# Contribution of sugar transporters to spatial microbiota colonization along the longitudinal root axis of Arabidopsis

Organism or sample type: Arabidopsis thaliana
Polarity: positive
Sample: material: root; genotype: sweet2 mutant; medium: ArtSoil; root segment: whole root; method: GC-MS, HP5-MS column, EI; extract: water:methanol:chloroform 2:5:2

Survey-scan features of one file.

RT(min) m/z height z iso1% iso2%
14.29 245.1 7.6e4 - - -
14.29 129.0 4.3e4 - - -
14.29 133.0 2.7e4 - - -
14.29 246.1 2.6e4 - - -
14.29 290.1 3.9e4 1 25 11
14.44 228.1 6.1e4 1 22 6
14.44 129.0 3.1e4 - - -
14.44 213.1 2.8e4 1 21 -
14.50 173.0 3.4e4 1 17 -
14.51 157.0 2.3e4 1 16 -
14.59 217.1 7.5e4 1 22 -
14.59 205.1 5.7e4 1 20 15
14.59 275.1 3.7e4 1 27 23
14.59 103.0 3.1e4 1 13 -
14.59 219.1 2.9e4 - - -
14.59 292.1 2.8e4 1 32 16
14.59 247.1 2.4e4 1 24 11
14.59 157.0 2.4e4 - - -
14.59 319.1 2.3e4 1 30 16
14.59 131.0 2.7e4 - - -
14.59 133.0 2.5e4 - - -
14.60 331.2 4.7e5 1 30 17
14.60 73.1 3.7e5 1 10 -
14.60 147.1 2.2e5 1 18 9
14.60 188.1 1.6e5 - - -
14.60 187.1 1.2e5 - - -
14.60 243.1 1.0e5 1 24 -
14.60 189.1 9.4e4 - - -
14.60 100.0 8.0e4 - - -
14.60 201.1 6.7e4 - - -
14.60 261.1 6.1e4 1 30 14
14.60 316.1 5.5e4 - - -
14.60 357.1 4.6e4 1 37 23
14.60 146.1 4.4e4 - - -
14.60 171.1 4.4e4 - - -
14.60 173.1 3.6e4 - - -
14.60 356.1 3.5e4 - - -
14.60 330.2 3.4e4 - - -
14.60 245.1 3.1e4 - - -
14.60 130.0 2.9e4 - - -
14.60 190.1 2.7e4 - - -
14.60 172.1 2.3e4 - - -
14.60 174.1 2.2e4 - - -
14.60 431.2 1.4e5 1 39 22
14.60 446.2 1.3e5 1 40 21
14.60 258.1 2.4e4 - - -
14.64 518.3 3.5e4 1 46 27
14.68 191.1 5.6e4 1 18 9
14.70 204.1 3.7e5 - - -
14.70 133.0 9.4e4 1 15 -
14.75 73.1 4.7e5 1 9 -
14.75 103.1 1.1e5 1 10 17
14.75 89.0 2.5e4 1 11 10
14.75 130.0 2.2e4 - - -
14.75 319.2 8.6e5 1 30 15
14.75 205.1 5.9e5 1 19 10
14.75 147.1 3.8e5 1 16 10
14.75 160.1 3.0e5 1 17 5
14.75 217.1 2.6e5 1 24 10
14.75 157.1 1.0e5 1 18 10
14.75 129.0 9.0e4 - - -
14.75 229.1 7.9e4 - - -
14.75 117.0 7.6e4 1 12 10
14.75 189.1 6.2e4 - - -
14.75 191.1 3.7e4 1 20 10
14.75 307.1 3.6e4 1 28 13
14.75 291.1 3.5e4 1 31 21
14.75 231.1 3.2e4 - - -
14.75 305.1 3.0e4 - - -
14.75 364.2 2.7e4 - - -
14.75 277.1 2.7e4 - - -
14.75 131.0 2.2e4 - - -
14.80 174.1 1.2e5 1 20 9
14.80 317.2 8.6e4 1 32 -
14.80 156.1 7.6e4 - - -
14.80 230.1 3.7e4 - - -
14.80 128.1 2.5e4 - - -
14.82 154.1 2.5e4 - - -
14.83 217.1 3.4e4 - - -
14.83 204.1 3.2e4 - - -
14.91 160.1 4.2e4 1 20 7
14.91 103.0 3.3e4 1 11 11
14.91 319.2 1.3e5 1 29 15
14.91 73.1 9.7e4 1 10 -
14.91 205.1 9.6e4 1 19 12
14.91 217.1 4.0e4 - - -
14.95 218.1 1.8e5 1 20 10
15.01 205.1 2.5e4 1 21 -
15.02 319.1 2.8e4 1 35 15
15.07 374.1 2.8e4 1 30 15
15.10 332.1 1.1e5 1 34 16
15.10 205.1 4.1e4 1 22 -
15.10 117.0 2.8e4 1 12 11
15.11 73.1 1.8e5 1 9 -
15.11 147.0 1.7e5 1 16 13
15.11 133.0 2.3e4 - - -
15.11 217.1 1.3e5 - - -
15.11 218.1 6.7e4 - - -
15.11 191.1 6.6e4 1 19 11
15.11 103.1 5.6e4 1 11 7
15.11 204.1 5.5e4 - - -
15.11 129.0 4.7e4 - - -
15.11 291.1 2.8e4 1 31 19
15.11 243.1 2.3e4 1 24 25
15.13 281.0 5.4e4 1 29 19
15.13 221.1 3.2e4 1 24 14
15.13 429.1 2.6e4 1 40 28
15.13 503.2 2.5e4 1 45 -
15.13 355.1 2.4e4 1 32 24
15.33 73.1 5.9e4 - - -
15.34 204.1 1.4e5 1 22 9
15.34 191.1 7.3e4 1 18 9
15.34 217.1 3.9e4 - - -
15.44 293.2 4.1e4 1 27 8
15.55 73.1 1.1e5 1 9 -
15.55 292.1 1.1e5 1 30 14
15.55 217.1 7.5e4 1 22 13
15.55 319.1 7.3e4 1 30 18
15.55 205.1 6.3e4 1 22 16
15.55 305.1 4.6e4 1 32 -
15.55 333.1 4.0e4 1 36 17
15.55 103.1 2.5e4 1 11 8
15.64 313.3 9.9e5 1 26 7
15.64 117.0 7.2e5 1 10 5
15.64 73.1 4.2e5 1 10 -
15.64 132.0 4.0e5 - - -
15.64 75.0 3.0e5 1 7 6
15.64 129.0 2.9e5 1 15 -
15.64 145.1 2.6e5 1 13 -
15.64 131.0 1.1e5 - - -
15.64 328.3 9.7e4 1 26 7
15.64 201.1 8.7e4 1 18 7
15.64 133.0 8.3e4 - - -
15.64 285.2 5.6e4 1 24 7
15.64 269.2 5.2e4 1 24 -
15.64 69.1 5.0e4 - - -
15.64 116.1 3.8e4 - - -
15.64 83.1 3.5e4 - - -
15.64 187.1 3.3e4 - - -
15.64 185.1 3.2e4 1 16 -
15.64 97.1 3.1e4 - - -
15.64 243.1 3.1e4 1 24 9
15.64 95.1 3.0e4 - - -
15.64 159.1 2.9e4 1 16 9
15.64 98.1 2.7e4 - - -
15.64 81.1 2.6e4 - - -
15.64 143.0 2.5e4 - - -
15.64 134.0 2.4e4 - - -
15.64 217.1 2.9e4 - - -
15.64 361.2 2.6e4 1 35 17
16.00 258.1 1.7e5 1 22 6
16.00 159.0 6.3e4 1 16 3
16.00 243.1 4.9e4 1 20 7
16.05 218.1 4.2e4 - - -
16.09 103.1 2.5e4 1 11 -
16.10 205.1 3.0e4 - - -
16.10 73.1 1.0e5 - - -
16.11 217.1 1.1e5 - - -
16.11 204.1 4.3e4 - - -
16.11 361.2 7.9e4 1 32 18
16.24 305.1 2.7e5 1 29 16
16.24 217.1 2.6e5 1 21 9
16.24 147.1 1.6e5 1 16 10
16.24 73.1 1.5e5 1 10 -
16.24 318.1 1.4e5 - - -
16.24 191.1 1.3e5 1 18 10
16.24 265.1 6.4e4 1 24 16
16.24 319.2 6.3e4 - - -
16.24 204.1 5.0e4 - - -
16.24 432.2 2.8e4 - - -
16.24 320.1 2.8e4 - - -
16.24 129.0 2.8e4 - - -
16.24 133.0 2.5e4 - - -
16.24 433.2 2.4e4 - - -
16.24 367.2 2.4e4 1 41 23
16.24 103.0 2.2e4 1 12 -
16.26 221.1 3.7e4 1 24 16
16.26 355.1 7.2e4 1 36 24
16.26 281.0 3.7e4 1 30 18
16.44 319.2 3.1e4 1 30 15
16.44 327.3 2.3e4 1 27 7
16.86 73.1 5.2e4 1 11 -
16.86 337.3 4.0e4 1 30 -
16.86 81.1 2.7e4 - - -
16.86 67.1 2.3e4 - - -
16.86 117.0 2.3e4 1 14 -
16.92 79.0 3.8e4 - - -
16.92 95.1 2.5e4 - - -
16.97 333.1 4.5e4 1 32 19
17.05 117.0 6.3e5 1 10 4
17.05 132.0 3.7e5 - - -
17.05 73.1 3.4e5 1 11 -
17.05 129.0 2.6e5 1 15 -
17.05 145.1 2.5e5 1 14 -
17.05 75.0 2.4e5 1 8 7
17.05 131.0 9.2e4 - - -
17.05 201.1 9.2e4 - - -
17.05 133.0 8.2e4 - - -
17.05 313.2 5.5e4 1 28 -
17.05 69.1 4.8e4 - - -
